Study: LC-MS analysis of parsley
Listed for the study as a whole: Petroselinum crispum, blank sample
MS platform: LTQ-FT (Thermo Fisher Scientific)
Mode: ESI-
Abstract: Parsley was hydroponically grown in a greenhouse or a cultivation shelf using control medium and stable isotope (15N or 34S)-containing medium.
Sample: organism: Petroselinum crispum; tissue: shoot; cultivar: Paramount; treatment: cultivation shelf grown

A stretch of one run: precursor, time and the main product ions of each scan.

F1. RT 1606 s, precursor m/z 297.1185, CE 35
#Product m/z;I
251.0902;100.00
278.9298;10.00
197.1389;7.82
248.8409;7.51
253.0337;6.82
235.1694;5.94
192.8705;5.07
217.1637;4.29
213.0523;4.24
166.9867;3.51
161.1955;3.04
137.0485;2.83
281.2890;2.79
169.0421;2.73
103.1139;2.67
89.1206;2.62
205.0962;2.62
222.9884;2.41
209.1207;2.41
115.0533;2.36
134.9189;2.27
175.0940;2.19

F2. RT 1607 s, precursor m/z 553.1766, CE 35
#Product m/z;I
376.3135;100.00
535.2618;94.82
287.1564;86.38
481.2907;79.44
387.1401;73.54
242.1750;54.05
543.9471;50.10
337.1108;49.88
436.4178;43.73
411.2221;41.65
331.1260;40.45
507.3392;35.21
470.4736;33.15
420.0280;32.23
508.9264;29.98
491.4295;28.93
167.0719;28.20
213.0443;26.93
227.1014;24.52
432.0031;21.35
469.2125;19.18
359.3067;15.41
432.9733;13.99
437.2217;12.87
465.2134;12.85
493.1682;11.83
536.1403;11.44
453.0062;10.81

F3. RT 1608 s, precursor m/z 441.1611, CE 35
#Product m/z;I
395.2002;100.00

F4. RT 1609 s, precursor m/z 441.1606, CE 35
#Product m/z;I
395.2045;100.00

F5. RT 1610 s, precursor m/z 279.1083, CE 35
#Product m/z;I
118.8442;100.00
112.9958;92.19
88.9496;77.34
100.9048;63.33
142.9993;41.60
261.1144;31.62
130.8468;23.43
178.9218;21.29
148.8722;18.43
116.9497;14.69
160.9549;12.65
98.9706;10.86
86.9693;9.01
233.0181;6.43
125.0547;5.02
235.0540;4.07
94.9243;3.84
115.0697;3.27

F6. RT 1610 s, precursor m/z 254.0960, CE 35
#Product m/z;I
236.1550;100.00
208.1600;49.19
192.0958;32.89
174.0155;9.00
178.0855;6.37
210.0163;4.29
164.1076;2.93
237.0632;2.49
163.1405;2.46

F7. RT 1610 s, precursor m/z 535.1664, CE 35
#Product m/z;I
517.3262;100.00
475.3518;65.28
345.0494;47.00
417.2432;26.71
175.0147;23.30
491.3266;17.25
439.4260;16.60
472.0583;16.16
503.2291;15.39
455.1808;15.38
449.3845;14.05
173.0780;13.59
389.3209;13.53
179.1352;12.45
313.1295;12.02
197.1538;9.81
485.4521;9.67
163.9246;8.62
156.9610;8.08
193.2165;8.05
459.0788;6.66
429.2584;5.44
323.1218;5.03
387.2074;4.51
497.4262;4.40
191.0233;3.92
489.2982;3.88
337.0276;3.81

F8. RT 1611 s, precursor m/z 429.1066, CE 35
#Product m/z;I
383.2693;100.00

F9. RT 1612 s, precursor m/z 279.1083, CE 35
#Product m/z;I
118.9237;100.00
112.9462;87.94
88.9240;81.74
100.8954;81.15
142.9974;54.69
130.9202;32.89
178.9409;27.42
116.9585;18.37
261.1174;18.15
124.9648;17.38
160.9734;14.42
98.9935;10.06
86.9697;8.90
233.1919;7.67
148.9020;4.91
218.9915;4.85
191.1315;3.56
235.1367;3.36
94.9268;2.57

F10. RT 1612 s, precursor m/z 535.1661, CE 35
#Product m/z;I
517.3074;100.00
475.3108;82.67
503.2051;46.39
345.2164;29.32
175.0518;22.63
499.1099;20.48
178.9767;19.87
164.1537;17.42
471.2692;13.26
455.3692;11.88
459.1941;11.74
354.9466;10.78
156.9871;10.52
504.1362;10.10
507.4263;10.00
415.1320;8.68
472.5269;7.64
490.9808;7.60
373.2122;7.58
164.9868;7.01
326.9861;6.41
369.0297;6.17
182.9326;5.97
331.3154;5.17
258.8899;4.87
429.3098;4.22
473.3170;3.74
293.1044;3.60

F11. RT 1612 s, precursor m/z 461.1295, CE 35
#Product m/z;I
417.1994;100.00
443.1726;19.45
285.1069;14.01
161.0614;3.14

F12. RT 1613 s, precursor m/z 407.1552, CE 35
#Product m/z;I
361.2386;100.00
363.2508;6.36
389.2348;6.24
323.0269;6.03
331.1786;3.87
311.0644;2.43
